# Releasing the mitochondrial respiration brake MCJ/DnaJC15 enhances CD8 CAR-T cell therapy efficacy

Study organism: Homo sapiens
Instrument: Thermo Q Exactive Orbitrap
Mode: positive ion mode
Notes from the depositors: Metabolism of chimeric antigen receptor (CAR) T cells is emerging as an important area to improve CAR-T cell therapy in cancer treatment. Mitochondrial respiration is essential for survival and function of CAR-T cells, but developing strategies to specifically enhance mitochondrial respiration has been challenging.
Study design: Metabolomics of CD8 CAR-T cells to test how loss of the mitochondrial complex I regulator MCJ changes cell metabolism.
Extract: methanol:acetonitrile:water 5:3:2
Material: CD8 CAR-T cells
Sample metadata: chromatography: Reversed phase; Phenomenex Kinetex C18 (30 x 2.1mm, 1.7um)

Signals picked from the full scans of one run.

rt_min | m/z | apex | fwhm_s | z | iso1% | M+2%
0.54 | 692.406 | 8.2e5 | 1 | - | - | -
0.54 | 251.103 | 3.6e5 | 2 | - | - | -
0.54 | 634.744 | 2.8e5 | 2 | 2 | 64 | -
0.54 | 496.304 | 2.5e5 | 1 | - | - | -
0.54 | 606.369 | 1.9e6 | 1 | 2 | 57 | -
0.54 | 584.356 | 1.4e6 | 1 | 2 | 59 | -
0.54 | 652.411 | 1.4e6 | 1 | - | - | -
0.54 | 562.343 | 1.2e6 | 1 | - | - | -
0.54 | 141.959 | 9.8e5 | 21 | - | - | -
0.54 | 421.259 | 7.7e5 | 1 | - | - | -
0.54 | 696.438 | 7.6e5 | 1 | - | - | -
0.54 | 399.246 | 7.4e5 | 1 | - | - | -
0.54 | 348.722 | 5.9e5 | 1 | - | - | -
0.54 | 740.464 | 4.1e5 | 1 | - | - | -
0.54 | 340.209 | 3.2e5 | 2 | - | - | -
0.54 | 780.459 | 2.9e5 | 1 | - | - | -
0.55 | 650.396 | 1.9e6 | 1 | 2 | 62 | -
0.55 | 628.383 | 1.9e6 | 1 | 2 | 63 | -
0.55 | 694.422 | 1.4e6 | 1 | 2 | 73 | -
0.55 | 194.081 | 1.2e6 | 1 | - | - | -
0.55 | 716.435 | 1.1e6 | 1 | - | - | -
0.55 | 512.985 | 1.1e6 | 1 | - | - | -
0.55 | 498.310 | 9.3e5 | 1 | 3 | 78 | -
0.55 | 738.448 | 9.0e5 | 1 | 2 | 72 | -
0.55 | 379.249 | 7.5e5 | 1 | - | - | -
0.55 | 483.634 | 7.1e5 | 1 | - | - | -
0.55 | 443.272 | 6.3e5 | 1 | - | - | -
0.55 | 355.063 | 5.1e6 | 1 | 1 | 20 | -
0.55 | 527.661 | 1.0e6 | 1 | 3 | 74 | -
0.55 | 542.336 | 8.2e5 | 1 | - | - | -
0.55 | 291.116 | 5.5e5 | 1 | - | - | -
0.55 | 760.461 | 5.2e5 | 1 | - | - | -
0.56 | 241.204 | 3.5e5 | 1 | - | - | -
0.56 | 247.107 | 1.0e8 | 1 | 1 | 15 | -
0.56 | 309.127 | 6.8e7 | 1 | 1 | 16 | 4
0.56 | 353.116 | 6.5e7 | 1 | 1 | 18 | 4
0.56 | 159.092 | 5.4e7 | 1 | 1 | 11 | 1
0.56 | 188.070 | 5.1e7 | 1 | 1 | 12 | -
0.56 | 201.102 | 4.3e7 | 1 | 1 | 13 | -
0.56 | 269.089 | 3.4e7 | 1 | 1 | 14 | 1
